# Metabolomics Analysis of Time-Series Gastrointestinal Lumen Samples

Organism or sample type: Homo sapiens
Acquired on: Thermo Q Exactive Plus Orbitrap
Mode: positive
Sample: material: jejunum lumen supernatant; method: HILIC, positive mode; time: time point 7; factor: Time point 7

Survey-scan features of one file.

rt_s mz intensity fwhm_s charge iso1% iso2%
625 214.145 4.7e5 13 - - -
627 118.065 1.9e6 5 - - -
628 232.929 3.0e5 12 - - -
628 185.024 2.5e5 14 - - -
629 118.087 2.1e6 2 - - -
629 167.013 1.9e6 20 - - -
629 214.918 4.3e5 15 - - -
629 282.906 2.0e5 14 - - -
629 126.990 1.9e5 16 - - -
629 102.971 1.9e5 13 - - -
629 214.033 7.4e5 13 - - -
629 273.955 2.2e5 10 - - -
630 143.997 1.2e6 20 - - -
630 255.945 3.0e5 14 - - -
630 118.065 1.8e6 3 - - -
630 122.097 7.2e5 8 - - -
631 214.113 2.0e5 6 - - -
632 60.045 7.5e5 9 - - -
632 214.035 7.0e5 5 - - -
633 115.123 6.4e5 22 - - -
634 214.144 3.9e5 3 - - -
634 97.969 2.3e5 11 - - -
635 111.092 1.4e6 4 - - -
636 139.123 1.1e6 11 - - -
636 95.049 7.7e5 19 - - -
637 118.066 1.9e6 4 - - -
639 111.092 1.4e6 11 - - -
639 214.071 3.1e5 22 - - -
640 91.095 1.9e5 15 - - -
641 77.039 2.0e6 8 - - -
641 60.045 7.2e5 3 - - -
641 214.036 4.7e5 4 - - -
641 97.969 2.8e5 23 - - -
642 271.917 2.1e5 29 - - -
642 118.065 1.9e6 4 - - -
643 135.102 6.3e5 75 1 6 -
643 214.113 2.1e5 6 - - -
644 88.112 6.6e5 6 - - -
644 102.128 1.6e6 10 - - -
645 139.123 1.0e6 7 - - -
646 134.118 2.5e5 25 - - -
647 88.112 6.5e5 2 - - -
648 118.065 1.9e6 7 - - -
648 61.040 4.1e5 27 - - -
649 77.039 2.1e6 6 - - -
649 141.959 1.5e6 26 1 3 -
649 122.097 6.8e5 3 - - -
649 102.128 1.5e6 3 - - -
649 95.049 7.4e5 15 - - -
649 214.109 3.2e5 23 - - -
651 111.092 1.3e6 3 - - -
653 122.097 7.0e5 8 - - -
653 139.123 9.7e5 8 1 13 -
653 88.112 6.8e5 3 - - -
653 78.042 1.9e5 2 - - -
654 142.004 2.1e5 21 - - -
654 125.987 2.0e6 12 - - -
656 111.092 1.1e6 5 - - -
657 88.112 6.7e5 6 - - -
657 214.117 2.1e5 2 - - -
657 214.068 2.0e5 6 - - -
658 77.039 2.0e6 5 1 8 -
658 214.102 1.2e6 142 - - -
658 95.049 7.5e5 2 - - -
658 60.045 9.8e5 15 - - -
658 84.960 2.4e6 1 - - -
659 214.032 7.3e5 18 - - -
659 83.061 4.1e5 61 - - -
660 118.065 1.9e6 3 - - -
660 214.029 3.4e5 5 - - -
660 214.109 2.7e5 6 - - -
660 134.118 2.4e5 45 - - -
660 102.128 1.6e6 16 - - -
660 214.035 7.3e5 4 - - -
661 84.960 2.5e6 6 - - -
661 77.039 2.1e6 6 1 7 -
661 214.150 6.3e5 6 - - -
661 79.021 4.4e5 29 - - -
663 214.146 7.1e5 4 - - -
663 60.045 8.1e5 3 - - -
664 88.112 6.8e5 5 - - -
664 214.071 3.4e5 60 - - -
664 118.065 1.7e6 3 - - -
664 79.021 4.5e5 33 - - -
665 84.960 2.2e6 3 - - -
666 118.066 1.6e6 2 - - -
667 75.100 9.5e5 9 - - -
667 60.045 8.8e5 5 - - -
668 122.097 6.4e5 12 - - -
668 88.112 7.0e5 4 - - -
670 111.092 1.3e6 5 - - -
670 88.112 6.9e5 4 - - -
670 105.045 2.7e5 29 - - -
671 102.128 1.6e6 5 - - -
672 60.045 7.7e5 3 - - -
672 214.030 4.6e5 6 - - -
672 111.092 1.2e6 2 - - -
672 61.040 5.3e5 18 - - -
673 75.100 9.6e5 5 - - -
673 111.092 1.2e6 4 - - -
673 115.123 4.7e5 4 1 8 -
674 77.039 2.0e6 11 1 7 -
674 88.112 6.7e5 2 - - -
674 91.095 2.4e5 33 - - -
676 139.123 8.9e5 4 - - -
677 214.033 7.5e5 39 - - -
677 88.112 6.7e5 2 - - -
677 135.102 6.1e5 28 - - -
678 88.112 6.9e5 2 - - -
678 118.065 1.9e6 7 - - -
678 102.128 1.6e6 9 - - -
678 111.092 1.2e6 6 - - -
678 139.123 9.4e5 14 - - -
678 115.123 5.2e5 9 - - -
679 141.959 1.8e6 37 - - -
679 75.100 1.0e6 10 - - -
679 122.097 6.7e5 21 - - -
680 118.065 1.8e6 2 - - -
680 95.049 8.4e5 20 1 12 -
680 214.068 2.0e5 6 - - -
681 77.039 2.0e6 15 - - -
683 88.112 7.1e5 7 - - -
683 88.076 2.3e6 3 - - -
683 102.128 1.5e6 1 - - -
684 163.133 1.1e6 181 - - -
684 111.092 1.2e6 6 - - -
685 60.045 8.2e5 3 - - -
685 102.128 1.6e6 6 - - -
685 260.152 3.0e5 77 - - -
686 118.065 1.5e6 3 - - -
686 142.004 2.4e5 48 - - -
688 125.987 1.1e6 4 - - -
688 118.065 1.6e6 4 - - -
688 97.969 3.5e5 78 - - -
689 214.148 7.5e5 44 - - -
689 213.228 1.9e5 4 - - -
689 214.958 1.9e5 2 - - -
689 102.128 1.5e6 3 - - -
689 84.960 1.3e6 3 - - -
690 214.036 4.8e5 8 - - -
690 75.100 9.1e5 3 - - -
690 113.108 2.5e6 3 - - -
691 118.065 1.6e6 5 - - -
692 84.960 1.5e6 5 - - -
692 102.128 1.5e6 5 - - -
692 111.092 1.1e6 8 - - -
692 125.987 9.9e5 4 - - -
693 60.045 8.4e5 3 - - -
694 88.112 7.2e5 13 - - -
694 214.030 5.4e5 5 1 16 -
695 118.065 1.3e6 3 - - -
695 141.959 2.1e6 54 - - -
695 95.049 8.3e5 9 - - -
696 102.128 1.8e6 12 - - -
696 84.960 1.5e6 3 - - -
696 122.097 6.4e5 8 - - -
696 214.075 6.0e5 51 - - -
696 214.109 3.3e5 17 - - -
697 88.076 2.4e6 3 - - -
697 182.986 1.4e6 114 - - -
697 125.987 1.1e6 4 1 3 -
697 60.045 8.4e5 5 - - -
698 214.150 6.6e5 13 - - -
699 111.092 1.0e6 4 - - -
699 95.049 8.4e5 7 - - -
699 259.148 2.0e6 193 - - -
699 84.960 1.2e6 9 - - -
700 60.045 9.9e5 5 - - -
701 61.040 5.5e5 31 - - -
701 116.107 6.1e5 27 - - -
702 91.095 2.6e5 47 - - -
705 159.970 6.4e5 91 - - -
705 158.962 5.9e5 85 - - -
705 75.100 1.0e6 8 - - -
705 113.964 4.5e5 84 - - -
706 111.092 1.1e6 5 - - -
706 214.036 5.7e5 9 - - -
707 105.045 2.8e5 118 - - -
708 122.097 7.2e5 11 1 12 -
709 214.144 5.5e5 8 - - -
709 88.112 7.4e5 2 - - -
710 125.987 8.0e5 17 - - -
710 214.030 5.4e5 7 - - -
711 60.045 9.6e5 9 - - -
711 77.039 1.9e6 6 - - -
711 95.049 8.3e5 21 - - -
712 303.885 2.6e5 77 - - -
712 118.066 2.0e6 3 - - -
712 111.092 1.2e6 5 - - -
714 74.108 1.9e5 4 - - -
715 61.040 5.1e5 46 - - -
715 143.155 2.4e5 87 - - -
717 118.065 2.0e6 2 - - -
717 214.151 4.5e5 4 - - -
717 60.045 9.0e5 12 - - -
718 111.092 1.1e6 4 - - -
719 214.100 1.3e6 18 - - -
719 214.030 5.6e5 5 - - -
720 122.097 8.0e5 8 - - -
720 114.092 6.0e5 128 - - -
721 144.983 8.5e5 102 1 8 -
721 84.960 8.8e5 5 - - -
721 77.039 2.0e6 41 - - -
722 146.981 4.1e5 182 - - -
722 157.134 2.4e5 80 - - -
722 102.128 1.9e6 22 - - -
722 111.092 1.2e6 4 - - -
722 139.123 1.0e6 33 - - -
722 96.081 2.9e5 95 - - -
723 115.123 5.5e5 47 - - -
724 135.102 6.4e5 74 - - -
725 88.112 7.2e5 31 1 5 -
725 111.092 1.2e6 2 - - -
725 214.037 2.9e5 3 - - -
726 75.100 9.3e5 3 - - -
726 214.145 4.9e5 4 - - -
727 214.150 5.8e5 10 1 9 -
728 102.128 1.7e6 2 - - -
728 95.049 7.0e5 11 - - -
729 102.128 1.7e6 3 - - -
730 214.147 7.3e5 4 - - -
730 78.042 1.9e5 13 - - -
731 139.123 1.0e6 7 - - -
731 338.343 6.4e5 20 1 20 -
731 214.030 4.9e5 5 - - -
732 383.401 5.2e5 16 - - -
732 79.021 3.8e5 42 - - -
733 111.092 1.2e6 2 - - -
733 142.004 2.2e5 9 - - -
734 214.030 5.4e5 2 - - -
734 118.065 2.3e6 5 - - -
734 144.983 8.3e5 127 - - -
736 122.097 8.6e5 16 - - -
736 214.102 1.2e6 79 - - -
736 114.092 6.0e5 11 - - -
737 60.045 9.2e5 15 - - -
737 118.065 2.5e6 4 - - -
737 111.092 1.3e6 7 - - -
737 139.123 1.1e6 13 - - -
739 116.107 7.6e5 58 - - -
739 101.079 5.3e5 182 - - -
740 102.128 1.7e6 16 - - -
743 111.092 1.3e6 4 - - -
743 214.036 6.0e5 2 1 11 -
743 141.139 5.7e5 71 - - -
743 214.147 6.8e5 33 - - -
744 185.165 2.0e5 91 - - -
744 75.100 1.1e6 8 - - -
744 142.004 2.2e5 8 - - -
745 111.092 1.3e6 8 - - -
745 214.032 7.0e5 12 - - -
747 139.123 1.1e6 5 - - -
747 114.111 2.5e5 105 - - -
747 60.045 9.4e5 2 - - -
748 88.076 2.4e6 2 - - -
748 118.066 2.1e6 4 - - -
748 95.049 6.2e5 3 - - -
748 88.112 6.0e5 1 1 5 -
750 214.144 4.1e5 6 - - -
750 88.076 2.2e6 2 - - -
750 139.123 1.1e6 10 - - -
750 88.112 6.8e5 11 - - -
751 75.100 1.1e6 7 - - -
751 114.092 6.1e5 9 - - -
751 214.030 5.2e5 7 - - -
752 122.097 9.6e5 14 - - -
752 60.045 8.5e5 5 1 3 -
752 101.079 4.9e5 45 - - -
752 214.150 5.8e5 12 - - -
753 113.964 2.1e5 18 - - -
753 214.102 1.1e6 8 - - -
753 142.004 2.1e5 11 - - -
753 74.108 1.9e5 28 - - -
754 118.065 2.1e6 2 - - -
754 83.061 4.5e5 33 - - -
755 122.097 9.1e5 3 - - -
755 115.123 6.2e5 8 - - -
755 111.092 1.4e6 8 - - -
756 102.128 1.6e6 18 - - -
757 214.144 3.1e5 2 - - -
758 77.039 1.7e6 6 - - -
758 118.066 2.0e6 2 - - -
759 95.049 6.2e5 9 - - -
759 83.061 4.5e5 4 - - -
760 115.123 5.5e5 2 - - -
761 90.092 2.3e6 4 - - -
761 95.049 5.6e5 4 - - -
762 60.045 9.3e5 2 - - -
762 88.112 5.7e5 3 - - -
763 90.092 2.4e6 1 - - -
763 111.092 1.3e6 5 - - -
763 60.045 9.1e5 4 - - -
764 214.151 5.0e5 10 - - -
764 115.123 5.7e5 10 - - -
765 214.030 5.8e5 8 - - -
765 142.004 2.3e5 5 - - -
766 83.061 5.3e5 4 - - -
766 116.107 6.7e5 9 - - -
766 84.960 3.3e5 20 - - -
767 214.144 4.1e5 3 - - -
767 77.039 2.0e6 14 - - -
767 214.033 7.4e5 23 - - -
769 114.092 6.0e5 15 - - -
770 111.092 1.3e6 6 - - -
771 83.061 5.9e5 10 - - -
771 142.004 1.9e5 4 - - -
771 102.128 1.3e6 2 - - -
771 88.112 6.7e5 10 - - -
771 111.092 1.3e6 2 - - -
772 90.092 1.9e6 1 - - -
772 214.147 6.3e5 7 - - -
772 198.177 2.1e5 4 - - -
773 214.068 2.0e5 4 - - -
774 90.092 1.9e6 2 - - -
774 88.112 6.3e5 5 - - -
774 116.107 6.0e5 14 1 6 -
774 214.031 5.6e5 6 - - -
774 115.123 4.9e5 5 - - -
774 117.139 2.3e5 23 - - -
774 214.037 3.5e5 4 - - -
774 142.004 2.0e5 9 - - -
774 494.813 1.9e5 64 - - -
775 90.092 1.8e6 2 - - -
775 111.092 1.3e6 5 - - -
775 139.123 1.1e6 16 - - -
775 198.177 2.1e5 6 - - -
776 122.097 1.1e6 16 - - -
776 134.118 3.1e5 102 - - -
776 102.128 1.4e6 7 - - -
777 214.109 2.4e5 3 - - -
778 90.092 1.7e6 3 - - -
778 111.092 1.3e6 7 - - -
778 114.092 6.4e5 2 - - -
778 167.155 5.0e5 105 - - -
779 135.102 5.5e5 24 - - -
779 95.049 5.3e5 22 - - -
779 83.061 5.2e5 3 - - -
780 60.045 1.0e6 2 - - -
780 77.039 1.8e6 3 - - -
781 214.150 5.8e5 1 - - -
781 77.039 1.7e6 2 - - -
781 90.092 1.5e6 6 - - -
781 214.145 6.5e5 7 - - -
782 83.061 5.6e5 4 - - -
782 118.065 2.3e6 3 - - -
782 118.087 1.5e6 23 - - -
782 102.128 1.3e6 3 - - -
783 88.112 5.7e5 7 - - -
784 214.030 4.0e5 3 - - -
784 100.112 2.5e5 25 - - -
785 111.092 1.2e6 2 - - -
785 60.045 1.0e6 3 - - -
785 115.123 5.1e5 15 - - -
785 90.977 2.3e5 60 - - -
786 83.061 5.5e5 3 - - -
786 60.045 9.3e5 3 - - -
786 102.128 1.2e6 6 - - -
787 90.092 1.3e6 2 - - -
787 114.092 6.7e5 8 - - -
787 139.123 1.1e6 15 - - -
788 83.061 5.9e5 3 - - -
788 116.107 5.3e5 30 - - -
788 198.177 2.2e5 7 - - -
788 214.068 2.1e5 3 - - -
789 214.030 5.0e5 6 - - -
789 142.004 1.9e5 12 - - -
789 122.097 1.2e6 13 - - -
790 118.065 2.2e6 2 - - -
790 210.198 1.9e5 108 - - -
791 102.128 1.1e6 4 - - -
792 83.061 5.7e5 3 - - -
792 214.145 5.5e5 2 - - -
793 118.065 2.4e6 2 - - -
793 83.061 5.8e5 2 - - -
793 88.112 5.6e5 7 - - -
794 77.039 1.7e6 6 - - -
794 102.128 1.1e6 5 - - -
795 118.065 2.4e6 1 - - -
795 60.045 8.8e5 3 1 3 -
795 142.004 2.0e5 8 - - -
796 114.092 6.1e5 15 - - -
796 198.177 1.9e5 8 - - -
796 122.097 1.3e6 4 - - -
796 83.061 5.7e5 1 - - -
796 88.112 5.2e5 1 - - -
797 90.092 8.7e5 3 - - -
798 84.081 2.0e5 18 - - -
799 60.045 9.7e5 4 - - -
799 83.061 6.5e5 3 - - -
799 113.108 2.1e6 2 - - -
799 122.097 1.1e6 2 - - -
799 101.079 5.1e5 8 - - -
799 214.144 4.0e5 2 - - -
800 83.061 5.4e5 2 - - -
801 90.092 7.3e5 3 - - -
803 101.079 4.8e5 4 - - -
803 60.045 7.8e5 2 - - -
803 77.039 1.9e6 6 1 7 -
803 111.092 1.2e6 3 - - -
803 72.081 2.2e6 2 - - -
